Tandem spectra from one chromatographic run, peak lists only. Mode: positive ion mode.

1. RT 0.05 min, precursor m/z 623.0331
mass_to_charge: [623.0317, 540.0069, 558.0161, 477.9890, 475.9956, 393.9707, 455.9868, 413.9762, 415.9703, 541.0089, 331.9529, 351.9586, 457.9837, 353.9528, 289.9434, 395.9659, 333.9482, 290.9264]
h: [100, 80, 28, 27, 18, 17, 14, 12, 11, 10, 10, 7, 5, 5, 5, 4, 4, 4]

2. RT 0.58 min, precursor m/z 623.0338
mass_to_charge: [623.0314, 540.0059, 477.9890, 558.0176, 475.9947, 393.9711, 455.9888, 413.9781, 415.9725, 541.0072, 331.9544, 351.9599, 395.9648, 457.9841, 289.9428, 353.9555, 287.9477, 291.9380, 478.9883, 559.0201, 329.9566, 269.9368]
h: [100, 90, 34, 30, 19, 19, 15, 12, 11, 11, 11, 8, 5, 5, 5, 5, 4, 4, 4, 4, 4, 4]

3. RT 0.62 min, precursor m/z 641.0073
mass_to_charge: [602.0226, 307.8691, 622.0208, 353.8927]
h: [100, 39, 28, 27]

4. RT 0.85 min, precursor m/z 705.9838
mass_to_charge: [602.0218, 705.9889, 644.0195, 517.9991, 582.0160, 690.0103, 657.9748, 651.0092, 668.0273, 603.0519, 521.7496, 645.0007, 355.0216, 374.9679, 503.0311, 561.9898, 634.2147, 659.7030, 452.7292, 616.0346, 677.6110, 703.9821]
h: [100, 72, 59, 16, 15, 10, 9, 8, 7, 7, 7, 7, 7, 7, 7, 6, 6, 6, 6, 6, 6, 6]

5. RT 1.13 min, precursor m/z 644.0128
mass_to_charge: [644.0085, 602.0226, 336.9365, 303.0429, 393.9940, 193.7823]
h: [100, 11, 9, 7, 7, 6]

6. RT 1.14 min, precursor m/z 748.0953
mass_to_charge: [127.0731, 131.1200, 622.0252, 129.1004, 114.0950, 713.9453, 636.6884, 128.0872, 520.0289, 400.0336, 514.0262, 431.7735, 508.9900, 209.0934, 443.0143, 488.0600, 318.0724, 385.0200, 540.0124, 129.0612]
h: [100, 22, 21, 20, 18, 9, 6, 6, 6, 5, 5, 5, 5, 5, 5, 5, 5, 5, 5, 5]

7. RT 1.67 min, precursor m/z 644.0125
mass_to_charge: [644.0095, 602.0389, 467.9463, 243.0564, 110.9738, 555.5057, 407.8209, 520.0171, 393.7985, 238.9673]
h: [100, 6, 5, 4, 4, 4, 4, 3, 3, 3]

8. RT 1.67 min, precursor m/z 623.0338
mass_to_charge: [623.0322, 540.0057, 477.9895, 558.0173, 475.9941, 393.9689, 455.9873, 415.9719, 541.0117, 413.9769, 331.9547, 351.9601, 289.9428, 457.9815, 287.9452, 478.9920, 353.9546]
h: [100, 78, 31, 29, 19, 17, 15, 14, 11, 11, 9, 7, 5, 5, 4, 4, 3]

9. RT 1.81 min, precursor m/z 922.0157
mass_to_charge: [922.0087, 678.0045, 603.7757, 756.9094, 644.0256, 662.4564, 621.6960, 567.7304, 733.2972]
h: [100, 6, 5, 5, 5, 4, 4, 4, 3]

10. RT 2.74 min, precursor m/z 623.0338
mass_to_charge: [623.0329, 540.0065, 477.9897, 558.0168, 475.9928, 393.9714, 455.9867, 413.9767, 415.9722, 541.0125, 331.9539, 351.9588, 289.9438, 457.9831, 478.9891, 373.9645, 395.9670, 333.9493, 287.9478, 291.9412, 353.9555, 290.9252]
h: [100, 93, 35, 32, 23, 23, 20, 14, 13, 12, 12, 9, 9, 7, 5, 5, 5, 5, 5, 4, 4, 4]

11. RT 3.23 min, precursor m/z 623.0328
mass_to_charge: [623.0314, 540.0058, 477.9887, 558.0167, 475.9939, 393.9726, 455.9878, 413.9773, 541.0098, 415.9717, 331.9532, 351.9622, 289.9435, 457.9846, 353.9584, 478.9881]
h: [100, 81, 33, 26, 20, 18, 17, 13, 11, 9, 8, 7, 7, 5, 4, 4]

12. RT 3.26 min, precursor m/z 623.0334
mass_to_charge: [623.0323, 540.0059, 477.9885, 558.0160, 475.9935, 455.9868, 393.9717, 415.9737, 413.9761, 331.9527, 541.0099, 351.9589, 289.9432, 478.9912, 457.9841, 269.9353, 353.9564, 373.9676, 291.9373]
h: [100, 89, 36, 31, 20, 16, 14, 13, 13, 11, 9, 9, 7, 5, 5, 4, 4, 4, 4]

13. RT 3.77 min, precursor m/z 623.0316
mass_to_charge: [623.0324, 540.0061, 477.9886, 558.0171, 475.9944, 393.9698, 455.9884, 413.9780, 415.9732, 331.9536, 351.9600, 541.0087, 457.9851, 290.9274, 289.9421, 287.9460, 395.9651, 353.9567]
h: [100, 84, 35, 27, 20, 18, 17, 11, 11, 10, 9, 9, 5, 5, 4, 4, 4, 4]

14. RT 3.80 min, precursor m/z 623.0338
mass_to_charge: [623.0313, 540.0061, 477.9890, 558.0167, 475.9936, 393.9720, 455.9865, 415.9744, 541.0089, 331.9537, 413.9775, 351.9589, 478.9873, 287.9480, 290.9300, 457.9812, 289.9426, 395.9672]
h: [100, 85, 31, 24, 18, 18, 17, 11, 10, 9, 9, 7, 4, 4, 4, 4, 4, 4]

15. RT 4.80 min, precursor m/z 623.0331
mass_to_charge: [623.0323, 540.0063, 477.9887, 558.0167, 475.9933, 393.9711, 455.9864, 413.9768, 415.9738, 331.9544, 541.0096, 351.9601, 289.9424, 457.9844, 291.9381, 559.0159, 478.9883, 290.9254, 373.9651, 269.9347, 395.9653, 287.9479]
h: [100, 92, 35, 31, 23, 18, 18, 14, 13, 12, 11, 7, 6, 6, 5, 5, 5, 4, 4, 4, 4, 4]

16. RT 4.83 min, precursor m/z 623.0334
mass_to_charge: [623.0330, 540.0063, 477.9895, 558.0172, 393.9704, 475.9937, 455.9871, 413.9763, 541.0095, 331.9540, 415.9735, 351.9617, 289.9415, 457.9838, 353.9562, 291.9383, 395.9701, 373.9637, 411.9836, 333.9500]
h: [100, 88, 36, 34, 24, 22, 18, 15, 12, 12, 11, 10, 7, 7, 6, 5, 5, 4, 4, 4]

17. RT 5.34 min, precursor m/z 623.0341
mass_to_charge: [623.0312, 540.0061, 477.9891, 558.0159, 393.9716, 475.9936, 455.9876, 413.9765, 541.0059, 415.9709, 331.9547, 478.9888, 351.9628, 289.9435, 457.9831, 290.9274, 373.9633, 287.9475, 353.9542]
h: [100, 81, 32, 27, 20, 20, 16, 9, 9, 8, 8, 6, 6, 5, 5, 5, 4, 4, 4]

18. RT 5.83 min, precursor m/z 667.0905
mass_to_charge: [622.0292, 623.0336, 540.0096, 477.9913, 558.0232]
h: [100, 21, 11, 7, 5]

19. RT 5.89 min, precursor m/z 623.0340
mass_to_charge: [623.0322, 540.0059, 477.9881, 558.0184, 475.9925, 393.9705, 455.9886, 331.9538, 413.9773, 415.9715, 541.0088, 289.9423, 351.9595, 457.9832, 395.9666, 291.9381, 478.9868, 352.9445, 311.9495, 353.9563, 329.9563]
h: [100, 90, 33, 32, 23, 17, 16, 12, 10, 10, 9, 8, 8, 5, 5, 4, 4, 4, 4, 4, 4]

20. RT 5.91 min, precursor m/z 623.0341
mass_to_charge: [623.0320, 540.0061, 477.9885, 558.0162, 393.9707, 475.9944, 455.9869, 541.0095, 415.9713, 413.9751, 331.9538, 351.9590, 289.9424, 353.9579, 290.9270, 457.9839, 559.0225, 373.9683, 478.9833]
h: [100, 87, 34, 24, 19, 17, 14, 11, 11, 11, 10, 6, 6, 5, 5, 5, 4, 4, 4]

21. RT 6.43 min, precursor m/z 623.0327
mass_to_charge: [623.0332, 540.0061, 558.0170, 477.9891, 475.9933, 393.9693, 455.9885, 413.9766, 415.9732, 541.0076, 331.9546, 351.9606, 289.9432, 478.9875, 457.9846, 353.9553, 287.9479, 352.9425, 395.9654]
h: [100, 80, 32, 30, 19, 17, 14, 11, 10, 10, 9, 7, 6, 5, 5, 5, 4, 4, 4]

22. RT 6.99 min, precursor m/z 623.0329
mass_to_charge: [623.0316, 540.0060, 477.9897, 558.0175, 475.9934, 393.9701, 455.9869, 415.9723, 541.0087, 413.9775, 331.9546, 351.9629, 289.9453, 457.9819, 353.9546, 269.9393, 274.9321, 478.9888, 559.0178, 373.9622, 125.9914]
h: [100, 83, 28, 24, 21, 16, 14, 10, 10, 9, 9, 6, 5, 5, 4, 4, 4, 4, 4, 4, 4]

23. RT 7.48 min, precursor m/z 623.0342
mass_to_charge: [623.0315, 540.0070, 477.9905, 558.0165, 475.9943, 393.9720, 455.9871, 413.9777, 415.9723, 331.9540, 541.0092, 351.9606, 457.9845, 289.9413, 353.9557, 478.9913, 287.9498, 290.9282, 333.9507, 559.0191, 329.9575, 291.9376]
h: [100, 90, 40, 30, 22, 22, 18, 17, 12, 12, 12, 9, 7, 6, 5, 5, 5, 4, 4, 4, 4, 4]

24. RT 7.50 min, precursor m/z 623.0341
mass_to_charge: [623.0316, 540.0057, 477.9901, 558.0165, 393.9709, 475.9936, 455.9861, 413.9759, 415.9735, 541.0079, 331.9541, 351.9611, 289.9448, 457.9807, 311.9462, 287.9469, 269.9373, 373.9625, 395.9674, 333.9503, 353.9551, 309.9513]
h: [100, 89, 38, 31, 23, 21, 16, 13, 12, 12, 11, 10, 7, 6, 4, 4, 4, 4, 4, 4, 4, 4]

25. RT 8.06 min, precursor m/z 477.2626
mass_to_charge: [477.2637, 432.2046, 294.1703, 138.0550, 248.1640, 433.2159, 144.0688, 276.1555, 434.2158, 386.2064, 186.0768, 168.0580, 98.0610, 219.0992, 126.0550, 191.1062, 295.1765, 357.1269, 204.0891, 222.1191, 372.6749, 414.1773]
h: [100, 81, 29, 28, 16, 14, 11, 10, 10, 10, 9, 9, 9, 8, 8, 7, 7, 7, 7, 6, 6, 6]

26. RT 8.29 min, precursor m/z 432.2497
mass_to_charge: [137.0707, 182.1289, 249.1573, 140.0694, 183.1337, 221.1672, 125.0703, 266.2150, 136.0756, 387.1995, 351.0676, 135.1227, 155.0801, 261.1194, 417.7874, 424.2572, 138.0664, 170.9966, 233.1254, 185.0189, 225.1086, 120.0832]
h: [100, 66, 36, 27, 22, 17, 15, 15, 15, 14, 12, 12, 12, 12, 11, 11, 11, 11, 11, 11, 11, 11]

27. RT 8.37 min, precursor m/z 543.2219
mass_to_charge: [283.1059, 284.1092, 335.0957, 267.1692, 446.9111, 130.0659, 127.0802, 280.1358, 331.0468, 301.1140, 138.0652, 225.0278, 299.0559, 384.1830, 289.1010, 174.0788, 158.0622, 299.0746, 336.1518, 400.1316, 230.1088, 381.0727]
h: [100, 30, 14, 10, 8, 8, 8, 7, 7, 7, 7, 7, 7, 7, 6, 6, 6, 6, 6, 6, 6, 6]

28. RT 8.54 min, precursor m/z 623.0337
mass_to_charge: [623.0329, 540.0059, 477.9893, 558.0181, 393.9709, 475.9927, 455.9872, 413.9757, 415.9725, 331.9548, 541.0079, 351.9616, 457.9846, 289.9421, 269.9366, 559.0200, 291.9380, 333.9483, 373.9612, 478.9857, 311.9487, 287.9481]
h: [100, 95, 37, 32, 26, 23, 21, 18, 15, 12, 11, 9, 8, 7, 5, 5, 4, 4, 4, 4, 4, 4]

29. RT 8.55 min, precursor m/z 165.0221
mass_to_charge: [151.0287, 133.0112, 151.0766, 134.9410, 112.0101, 152.0190, 152.9501, 132.9618, 122.9934]
h: [100, 97, 32, 30, 28, 28, 21, 19, 19]

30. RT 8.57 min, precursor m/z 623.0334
mass_to_charge: [623.0324, 540.0063, 477.9907, 558.0153, 393.9709, 455.9886, 475.9934, 415.9741, 331.9535, 413.9784, 541.0056, 351.9602, 289.9434, 457.9860, 395.9660, 291.9373, 287.9469, 478.9925, 333.9515, 559.0235, 248.9797, 290.9305]
h: [100, 92, 32, 27, 21, 20, 20, 14, 12, 12, 12, 8, 7, 7, 5, 5, 5, 5, 4, 4, 4, 4]

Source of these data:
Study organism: Colostethus panamansis
MS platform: maXis
Medium: R2A broth
Extract: ethyl acetate
Setting: ventral skin
Study: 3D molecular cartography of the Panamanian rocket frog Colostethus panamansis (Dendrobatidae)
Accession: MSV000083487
